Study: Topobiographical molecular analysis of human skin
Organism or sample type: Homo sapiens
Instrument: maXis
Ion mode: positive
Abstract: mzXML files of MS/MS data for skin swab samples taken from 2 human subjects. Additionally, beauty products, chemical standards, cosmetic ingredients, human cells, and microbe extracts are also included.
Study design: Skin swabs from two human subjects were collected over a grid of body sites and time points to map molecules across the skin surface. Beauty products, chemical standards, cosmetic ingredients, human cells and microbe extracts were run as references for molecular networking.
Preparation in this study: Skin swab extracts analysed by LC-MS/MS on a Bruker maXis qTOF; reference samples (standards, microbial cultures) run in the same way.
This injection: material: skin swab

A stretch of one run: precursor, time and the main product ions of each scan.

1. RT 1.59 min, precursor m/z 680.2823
126.073 7
211.044 6
239.061 5
261.098 5
276.338 7
337.105 71
338.112 11
339.110 9
365.135 100
366.062 5
366.138 20
367.121 5
382.122 5
384.001 5
407.074 6
454.287 5
505.552 6
543.104 9
614.579 6
661.518 5

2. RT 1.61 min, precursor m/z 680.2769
105.031 12
147.042 7
178.999 9
185.054 7
211.059 7
227.129 7
296.896 7
311.177 7
326.998 9
336.166 7
337.104 68
338.035 8
338.109 11
365.136 100
366.141 38
367.135 8
406.027 8
414.205 7
423.099 8
433.688 7
467.086 7
502.949 7

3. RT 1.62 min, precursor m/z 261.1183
105.068 39
109.067 44
130.050 39
132.104 100
139.078 37
163.081 37
165.127 37
167.092 37
168.135 39
175.176 48
191.143 41
198.112 41
199.030 65
215.058 39
216.071 43
217.051 43
226.156 44
226.192 39
227.048 43
231.095 39
239.043 50
242.077 44

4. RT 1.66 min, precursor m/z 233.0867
105.034 100
112.084 54
125.099 49
138.130 54
144.091 54
148.039 49
151.111 71
155.104 49
160.990 46
163.075 51
169.087 49
171.102 51
171.123 66
179.011 51
180.014 51
188.129 56
195.101 32
206.071 46
207.051 54
215.023 46
215.140 56
231.174 56

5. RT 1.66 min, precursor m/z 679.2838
139.076 4
204.936 4
215.026 6
297.167 4
335.215 4
337.101 56
338.057 4
338.109 11
353.122 5
357.071 4
365.137 100
366.139 26
375.192 4
386.147 4
394.211 4
414.027 4
438.076 4
453.199 4
563.269 5
571.053 5
585.527 4
631.473 4

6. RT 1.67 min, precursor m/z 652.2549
195.039 6
230.992 6
265.113 6
270.924 6
276.163 8
326.003 7
337.048 6
337.103 100
338.109 29
338.141 5
339.109 9
352.025 6
365.135 11
371.155 5
474.026 5
648.262 6

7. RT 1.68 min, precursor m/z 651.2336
105.035 5
163.071 4
171.149 4
178.999 4
216.779 4
230.054 5
253.146 4
265.016 4
297.023 4
312.173 4
333.175 4
334.207 4
337.103 100
338.109 21
339.111 6
365.135 13
371.182 4
397.034 4
456.264 4
596.796 4
603.118 4
611.984 5

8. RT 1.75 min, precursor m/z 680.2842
106.028 7
145.026 7
195.078 7
214.239 9
238.048 7
284.985 8
293.040 7
329.015 8
337.104 88
338.110 10
340.133 8
365.135 100
366.138 32
367.098 7
367.134 6
368.139 7
463.090 7
528.135 7
637.356 9
659.509 8

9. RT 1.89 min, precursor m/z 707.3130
109.063 5
164.076 6
215.026 5
225.095 5
254.036 6
296.102 6
303.102 6
310.909 7
334.029 5
343.854 7
364.182 5
365.135 100
366.137 31
367.141 15
454.296 7
499.014 6
511.192 5
541.173 5
551.416 6
558.677 8
578.093 5
705.812 8

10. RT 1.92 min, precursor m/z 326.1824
105.045 14
110.069 35
111.072 14
116.068 17
118.058 14
119.050 15
136.081 14
153.062 16
155.049 16
156.076 57
197.007 14
204.131 16
209.084 17
236.175 17
247.165 15
262.188 20
280.165 100
281.169 32
282.185 34
283.179 15
285.280 27
309.229 18

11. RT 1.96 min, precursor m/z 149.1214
105.034 100
106.038 12
107.053 14
109.065 11
110.980 14
115.053 12
119.056 14
121.026 11
125.026 14
125.097 11
127.033 13
129.042 12
130.006 15
132.005 12
139.050 18
140.022 13
144.046 12

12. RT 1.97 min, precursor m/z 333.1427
105.034 37
110.037 7
122.037 7
140.112 8
142.065 7
143.074 7
149.059 100
150.062 33
151.096 7
156.074 6
166.030 7
167.063 6
171.100 8
173.137 8
185.124 6
188.069 12
190.004 8
195.095 7
267.079 7
271.098 7
277.148 7
303.123 7
